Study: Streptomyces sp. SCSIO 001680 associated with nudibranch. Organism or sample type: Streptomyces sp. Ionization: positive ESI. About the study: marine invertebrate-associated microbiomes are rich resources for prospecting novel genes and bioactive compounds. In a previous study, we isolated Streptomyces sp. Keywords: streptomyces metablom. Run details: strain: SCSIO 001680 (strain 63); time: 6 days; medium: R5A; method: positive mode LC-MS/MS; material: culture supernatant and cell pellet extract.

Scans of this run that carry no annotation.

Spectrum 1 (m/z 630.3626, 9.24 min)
# Tall [30-100%]
327.3089
# Medium [10-30%]
612.3509	630.3582
# Short [0-10%]
220.0761	468.3156

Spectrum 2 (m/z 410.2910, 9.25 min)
# Tall [30-100%]
228.1741	230.2254	302.2341	410.2904
# Medium [10-30%]
260.1940	270.2126	378.2671
# Short [0-10%]
120.1515	134.1612	161.1253	186.1382	188.1889	190.2040	200.1858	232.2406	242.2231	244.2023	286.2417	287.2411	319.2010	336.2252	361.2429

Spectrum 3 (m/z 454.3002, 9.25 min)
# Tall [30-100%]
313.2945
# Medium [10-30%]
282.3052	436.2901	454.2997
# Short [0-10%]
155.0663	216.1014

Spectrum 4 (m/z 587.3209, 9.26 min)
# Tall [30-100%]
327.3088
# Medium [10-30%]
99.0659	155.0669	569.3100

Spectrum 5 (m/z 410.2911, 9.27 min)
# Tall [30-100%]
228.1741	230.2254	302.2338	410.2902
# Medium [10-30%]
260.1939	270.2129	378.2673
# Short [0-10%]
120.1518	134.1610	161.1256	186.1379	188.1897	190.2045	200.1860	232.2405	242.2230	244.2022	286.2418	287.2404	319.2008	336.2255	361.2429

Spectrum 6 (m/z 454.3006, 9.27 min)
# Tall [30-100%]
313.2942	454.2993
# Medium [10-30%]
282.3049	436.2905
# Short [0-10%]
99.0661	155.0662	216.1017	393.2519

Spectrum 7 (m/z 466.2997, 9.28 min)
# Tall [30-100%]
325.2934	466.3003
# Medium [10-30%]
294.3024	448.2892

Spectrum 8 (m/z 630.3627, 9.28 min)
# Tall [30-100%]
327.3087	630.3610
# Medium [10-30%]
220.0753	304.1018
# Short [0-10%]
271.2907

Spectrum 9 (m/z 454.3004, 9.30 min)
# Tall [30-100%]
313.2942	454.2991
# Medium [10-30%]
282.3043	436.2904
# Short [0-10%]
99.0659	155.0665	216.1014	393.2514

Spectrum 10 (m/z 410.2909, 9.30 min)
# Tall [30-100%]
228.1737	230.2254	302.2336	410.2903
# Medium [10-30%]
260.1939	270.2127	378.2669
# Short [0-10%]
120.1513	134.1606	161.1257	186.1377	188.1888	190.2040	200.1857	232.2405	242.2232	244.2017	286.2409	287.2406	319.2016	336.2250	361.2429

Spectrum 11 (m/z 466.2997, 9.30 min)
# Tall [30-100%]
325.2928
# Medium [10-30%]
294.3032	448.2903	466.3000
# Short [0-10%]
99.0654	135.1812	216.1026

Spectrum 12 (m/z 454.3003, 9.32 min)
# Tall [30-100%]
313.2943	454.3002
# Medium [10-30%]
282.3045	436.2905
# Short [0-10%]
99.0659	142.0880	155.0668	216.1021	393.2515

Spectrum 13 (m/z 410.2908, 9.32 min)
# Tall [30-100%]
228.1740	230.2254	302.2337	410.2902
# Medium [10-30%]
260.1940	270.2127	378.2677
# Short [0-10%]
106.1429	120.1516	134.1608	146.1566	161.1253	186.1373	190.2042	200.1858	232.2409	242.2227	244.2020	286.2408	319.2007	336.2249	361.2428

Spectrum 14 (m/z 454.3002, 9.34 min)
# Tall [30-100%]
313.2946	454.3002
# Medium [10-30%]
282.3050	436.2905
# Short [0-10%]
99.0659	155.0670	216.1015	393.2526

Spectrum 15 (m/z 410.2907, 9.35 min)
# Tall [30-100%]
228.1739	230.2257	302.2339	410.2908
# Medium [10-30%]
260.1938	270.2132	378.2672
# Short [0-10%]
106.1435	120.1517	134.1611	148.1722	161.1250	186.1377	190.2044	200.1861	232.2410	242.2233	244.2030	286.2414	319.2010	336.2260	361.2429

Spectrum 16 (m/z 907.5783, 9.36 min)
# Tall [30-100%]
313.2951	454.3000
# Medium [10-30%]
907.5756
# Short [0-10%]
155.0677	282.3048	393.2529	436.2913

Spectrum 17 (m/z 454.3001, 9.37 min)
# Tall [30-100%]
313.2945	454.3000
# Medium [10-30%]
282.3046	314.2977	436.2908
# Short [0-10%]
99.0660	142.0880	155.0671	173.0722	216.1016	393.2523

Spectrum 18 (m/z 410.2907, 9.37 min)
# Tall [30-100%]
228.1741	230.2254	302.2339	410.2903
# Medium [10-30%]
260.1937	270.2130	378.2675
# Short [0-10%]
120.1510	134.1609	146.1579	148.1712	161.1254	186.1391	188.1892	190.2043	200.1858	232.2403	242.2230	286.2414	319.2010	336.2254	361.2424

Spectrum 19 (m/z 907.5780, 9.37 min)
# Tall [30-100%]
313.2944	454.2998
# Medium [10-30%]
907.5739
# Short [0-10%]
155.0670	216.1017	393.2516	436.2915

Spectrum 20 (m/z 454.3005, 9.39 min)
# Tall [30-100%]
313.2942	454.2995
# Medium [10-30%]
282.3043	436.2906
# Short [0-10%]
99.0660	142.0878	155.0666	216.1015	393.2511

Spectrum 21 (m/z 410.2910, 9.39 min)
# Tall [30-100%]
228.1734	230.2252	302.2331	410.2896
# Medium [10-30%]
260.1935	270.2122	378.2662
# Short [0-10%]
106.1425	120.1511	134.1610	146.1560	161.1248	163.1400	186.1376	190.2043	200.1859	232.2405	242.2233	286.2406	319.1994	336.2241	361.2430

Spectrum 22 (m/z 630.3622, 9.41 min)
# Tall [30-100%]
327.3081	630.3583
# Medium [10-30%]
152.1284	188.1376	468.3145	594.3415	612.3482
# Short [0-10%]
106.1429	122.1304	220.0747	510.3211

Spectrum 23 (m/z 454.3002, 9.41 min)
# Tall [30-100%]
313.2944	454.2999
# Medium [10-30%]
282.3044	436.2910
# Short [0-10%]
99.0655	155.0669	216.1015	393.2517

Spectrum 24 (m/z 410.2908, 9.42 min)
# Tall [30-100%]
228.1739	230.2253	302.2339	410.2904
# Medium [10-30%]
260.1934	270.2125	378.2670
# Short [0-10%]
106.1422	120.1521	134.1612	147.1156	163.1395	186.1385	190.2043	200.1858	232.2409	242.2224	244.2004	286.2408	319.2011	336.2249	361.2424

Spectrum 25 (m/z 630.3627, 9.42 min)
# Tall [30-100%]
188.1375	327.3081	630.3596
# Medium [10-30%]
152.1282	468.3149	594.3394	612.3489
# Short [0-10%]
85.1179	106.1428	122.1293	220.0745	294.0991	546.3212

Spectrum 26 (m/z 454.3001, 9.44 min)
# Tall [30-100%]
313.2938	454.2994
# Medium [10-30%]
282.3046	436.2900
# Short [0-10%]
155.0662	216.1013

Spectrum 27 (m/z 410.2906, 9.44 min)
# Tall [30-100%]
228.1738	230.2252	302.2334	410.2896
# Medium [10-30%]
260.1932	270.2127	378.2665
# Short [0-10%]
120.1509	134.1607	147.1150	163.1390	179.1290	186.1382	190.2043	200.1857	213.2019	232.2406	242.2228	286.2412	336.2243	361.2422

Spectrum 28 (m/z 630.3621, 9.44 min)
# Tall [30-100%]
188.1375	327.3080	630.3604
# Medium [10-30%]
122.1297	152.1276	468.3152	546.3206	594.3403	612.3497
# Short [0-10%]
85.1185	106.1428	124.1443	220.0733	294.0954

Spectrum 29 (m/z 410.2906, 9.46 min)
# Tall [30-100%]
228.1737	230.2252	302.2332	410.2895
# Medium [10-30%]
260.1933	270.2130	378.2668
# Short [0-10%]
120.1510	134.1605	146.1553	148.1709	161.1257	163.1398	186.1373	190.2039	200.1859	232.2396	242.2237	286.2407	319.2009	336.2246	361.2428

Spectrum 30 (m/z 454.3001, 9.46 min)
# Tall [30-100%]
313.2938	454.2984
# Medium [10-30%]
282.3044	436.2897
# Short [0-10%]
99.0655

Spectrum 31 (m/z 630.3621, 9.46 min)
# Tall [30-100%]
188.1372	327.3077	630.3591
# Medium [10-30%]
122.1294	152.1273	468.3139	546.3191	594.3406	612.3503
# Short [0-10%]
97.1106	106.1424	124.1444	206.1422	294.0980	510.3216

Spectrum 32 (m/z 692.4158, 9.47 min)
# Tall [30-100%]
692.4114
# Medium [10-30%]
156.1366	196.1554	512.3555	530.3661
# Short [0-10%]
133.1657	172.1261	212.1462

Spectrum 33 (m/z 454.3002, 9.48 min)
# Tall [30-100%]
313.2946	454.2997
# Medium [10-30%]
282.3045	436.2896
# Short [0-10%]
99.0660	155.0662	393.2513

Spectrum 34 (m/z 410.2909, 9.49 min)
# Tall [30-100%]
228.1738	230.2252	302.2337	410.2900
# Medium [10-30%]
260.1947	270.2128	378.2672
# Short [0-10%]
120.1511	134.1613	161.1250	186.1370	200.1856	232.2410	242.2235	286.2417	361.2414

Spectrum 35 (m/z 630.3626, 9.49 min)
# Tall [30-100%]
188.1376	327.3084	630.3597
# Medium [10-30%]
122.1299	140.1325	152.1279	468.3149	546.3204	594.3403	612.3505
# Short [0-10%]
85.1184	97.1112	106.1428	110.1362	124.1445	134.1248	170.1325	206.1433	220.0749	294.0973	510.3218	576.3319

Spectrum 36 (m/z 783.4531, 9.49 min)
# Tall [30-100%]
137.1230	263.1926	331.2090
# Medium [10-30%]
99.1258	113.1332	123.1502	139.1376	149.1550	153.1106	155.1260	179.1553	193.1664	363.2304	407.2200	593.3491	625.3752	657.3969	689.4223	721.4478	783.4479
# Short [0-10%]
183.1138	191.1504

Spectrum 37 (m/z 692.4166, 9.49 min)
# Tall [30-100%]
692.4121
# Medium [10-30%]
156.1366	174.1414	196.1555	210.1665	494.3469	512.3562	530.3646
# Short [0-10%]
133.1660	172.1251	267.2383	320.2224	360.2478	386.2588

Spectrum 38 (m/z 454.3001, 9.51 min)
# Tall [30-100%]
313.2945	454.2993
# Medium [10-30%]
282.3053	436.2905
# Short [0-10%]
155.0676	216.1018	393.2528

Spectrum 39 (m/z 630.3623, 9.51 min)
# Tall [30-100%]
188.1379	327.3086	630.3613
# Medium [10-30%]
122.1299	140.1329	152.1283	468.3143	546.3220	594.3409	612.3508
# Short [0-10%]
97.1109	106.1430	110.1359	124.1449	127.1073	134.1248	170.1330	206.1438	294.0986	510.3235	576.3317

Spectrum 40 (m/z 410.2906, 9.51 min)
# Tall [30-100%]
228.1743	230.2258	302.2341	410.2910
# Medium [10-30%]
260.1945	270.2133	378.2680
# Short [0-10%]
134.1607	148.1709	186.1375	200.1857	232.2407	242.2240	286.2428	336.2260	361.2440

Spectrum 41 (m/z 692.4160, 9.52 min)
# Tall [30-100%]
692.4125
# Medium [10-30%]
156.1370	196.1558	494.3471	512.3585	530.3677
# Short [0-10%]
133.1665	172.1261	174.1413	212.1476	360.2469

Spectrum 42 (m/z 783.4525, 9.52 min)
# Tall [30-100%]
137.1228	179.1557	263.1935	331.2086
# Medium [10-30%]
99.1257	109.1416	123.1498	139.1382	149.1551	153.1120	245.1862	333.2240	363.2329	407.2158	593.3487	625.3788	657.3984	689.4263	721.4499	783.4500
# Short [0-10%]
193.1666	219.1763

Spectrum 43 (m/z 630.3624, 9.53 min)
# Tall [30-100%]
188.1375	327.3087	630.3605
# Medium [10-30%]
122.1299	140.1325	152.1282	546.3214	594.3402	612.3509
# Short [0-10%]
97.1112	106.1429	108.1208	110.1358	124.1451	134.1244	170.1327	206.1437	220.0745	294.0979	468.3136	576.3312

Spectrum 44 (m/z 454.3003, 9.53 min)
# Tall [30-100%]
313.2945	454.3000
# Medium [10-30%]
282.3045	436.2903
# Short [0-10%]
99.0656	393.2518

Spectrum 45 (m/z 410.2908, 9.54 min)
# Tall [30-100%]
228.1741	230.2253	302.2340	410.2903
# Medium [10-30%]
260.1938	270.2126	378.2670
# Short [0-10%]
120.1515	190.2044	200.1858	232.2416	336.2270

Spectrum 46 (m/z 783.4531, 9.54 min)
# Tall [30-100%]
137.1228	179.1552	263.1929	331.2090	721.4485	783.4487
# Medium [10-30%]
99.1261	123.1498	125.1649	139.1382	149.1545	153.1120	245.1870	333.2241	363.2297	375.1962	407.2160	593.3474	625.3735	657.3961	669.3612	689.4221

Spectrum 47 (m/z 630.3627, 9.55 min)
# Tall [30-100%]
188.1374	327.3077	630.3604
# Medium [10-30%]
122.1295	140.1323	152.1280	546.3206	594.3402	612.3503
# Short [0-10%]
106.1428	124.1441	170.1321	220.0745	250.0789	294.0971	468.3139

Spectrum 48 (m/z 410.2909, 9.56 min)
# Tall [30-100%]
228.1739	230.2254	302.2335	410.2901
# Medium [10-30%]
260.1942	270.2122	378.2674
# Short [0-10%]
120.1514	163.1393	232.2403	336.2247

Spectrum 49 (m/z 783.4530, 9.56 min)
# Tall [30-100%]
137.1230	263.1924
# Medium [10-30%]
99.1252	109.1411	113.1337	123.1498	125.1649	139.1375	149.1550	153.1114	179.1550	191.1518	193.1669	331.2089	363.2299	407.2167	593.3467	625.3737	657.3991	689.4205	721.4496	783.4499

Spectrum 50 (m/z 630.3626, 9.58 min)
# Tall [30-100%]
188.1372	327.3080	630.3585
# Medium [10-30%]
122.1296	140.1326	152.1280	546.3202	594.3389	612.3491
# Short [0-10%]
85.1181	106.1425	220.0744	468.3143

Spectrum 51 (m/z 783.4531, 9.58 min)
# Tall [30-100%]
137.1228	263.1924	331.2083
# Medium [10-30%]
99.1252	109.1410	123.1496	125.1647	139.1374	149.1545	151.1324	153.1114	179.1550	193.1660	319.2097	363.2321	407.2164	593.3478	625.3722	657.3994	689.4236	721.4503	783.4474

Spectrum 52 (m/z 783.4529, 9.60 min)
# Tall [30-100%]
123.1494	137.1227	263.1924	331.2083
# Medium [10-30%]
99.1251	109.1411	125.1643	135.1442	139.1377	149.1545	151.1332	153.1112	179.1548	245.1848	363.2309	407.2163	593.3479	625.3723	657.3983	689.4227	721.4478	783.4470

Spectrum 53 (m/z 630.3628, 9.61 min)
# Tall [30-100%]
188.1371	327.3079	630.3595
# Medium [10-30%]
122.1297	140.1326	546.3200	594.3393	612.3497
# Short [0-10%]
106.1428	124.1441	134.1248	220.0744	468.3154

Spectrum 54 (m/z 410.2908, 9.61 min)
# Tall [30-100%]
228.1733	230.2253	302.2339	410.2900
# Medium [10-30%]
260.1945	270.2126	378.2652
# Short [0-10%]
120.1519	190.2047	232.2414

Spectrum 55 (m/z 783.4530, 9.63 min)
# Tall [30-100%]
137.1228	263.1924	331.2086
# Medium [10-30%]
99.1256	109.1410	123.1497	125.1644	139.1375	149.1546	151.1332	153.1117	179.1548	245.1860	247.1644	363.2315	407.2161	593.3478	625.3740	657.3983	689.4218	721.4495	783.4501

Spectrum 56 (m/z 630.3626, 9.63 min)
# Tall [30-100%]
188.1375	327.3085	630.3607
# Medium [10-30%]
122.1298	140.1330	220.0749	546.3220	594.3408	612.3513
# Short [0-10%]
106.1429

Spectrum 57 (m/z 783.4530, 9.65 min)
# Tall [30-100%]
137.1229	263.1930	331.2092
# Medium [10-30%]
99.1257	109.1409	123.1497	125.1644	139.1377	149.1547	151.1335	153.1115	179.1550	245.1846	247.1644	363.2306	407.2169	593.3475	625.3733	657.3987	689.4255	721.4512	783.4502

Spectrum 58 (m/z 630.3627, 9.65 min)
# Tall [30-100%]
188.1375	327.3078	630.3598
# Medium [10-30%]
122.1299	140.1325	546.3217	594.3400	612.3513
# Short [0-10%]
106.1429	220.0746

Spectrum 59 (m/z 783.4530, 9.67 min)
# Tall [30-100%]
137.1229	263.1928	331.2084
# Medium [10-30%]
99.1254	123.1497	125.1645	139.1380	149.1543	151.1333	153.1113	179.1548	247.1649	333.2253	363.2310	375.1943	407.2170	593.3485	625.3741	657.3987	689.4243	721.4486	783.4488

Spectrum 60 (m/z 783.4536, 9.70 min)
# Tall [30-100%]
137.1227	263.1924	331.2087
# Medium [10-30%]
99.1253	109.1408	123.1496	125.1644	135.1441	139.1377	149.1543	151.1331	153.1114	179.1551	363.2306	375.1927	407.2163	593.3470	625.3712	657.3971	689.4243	721.4478	783.4482

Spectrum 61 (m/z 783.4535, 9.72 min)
# Tall [30-100%]
137.1226	263.1923	331.2083
# Medium [10-30%]
99.1255	109.1409	123.1497	125.1642	139.1375	149.1544	151.1332	153.1116	179.1550	319.2096	363.2314	375.1931	407.2170	593.3472	625.3727	657.3973	689.4232	721.4493	783.4479

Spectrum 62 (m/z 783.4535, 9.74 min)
# Tall [30-100%]
137.1228	263.1926	331.2081
# Medium [10-30%]
99.1257	109.1410	123.1496	125.1643	135.1446	139.1376	149.1543	151.1330	153.1117	179.1548	363.2311	375.1944	407.2164	593.3475	625.3721	657.3980	689.4241	721.4487	783.4494

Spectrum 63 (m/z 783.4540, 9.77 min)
# Tall [30-100%]
137.1228	263.1924	331.2083
# Medium [10-30%]
99.1256	109.1409	123.1497	125.1642	135.1447	139.1378	149.1547	151.1324	153.1119	179.1545	363.2305	375.1945	407.2164	593.3484	625.3728	657.3990	689.4236	721.4500	783.4492
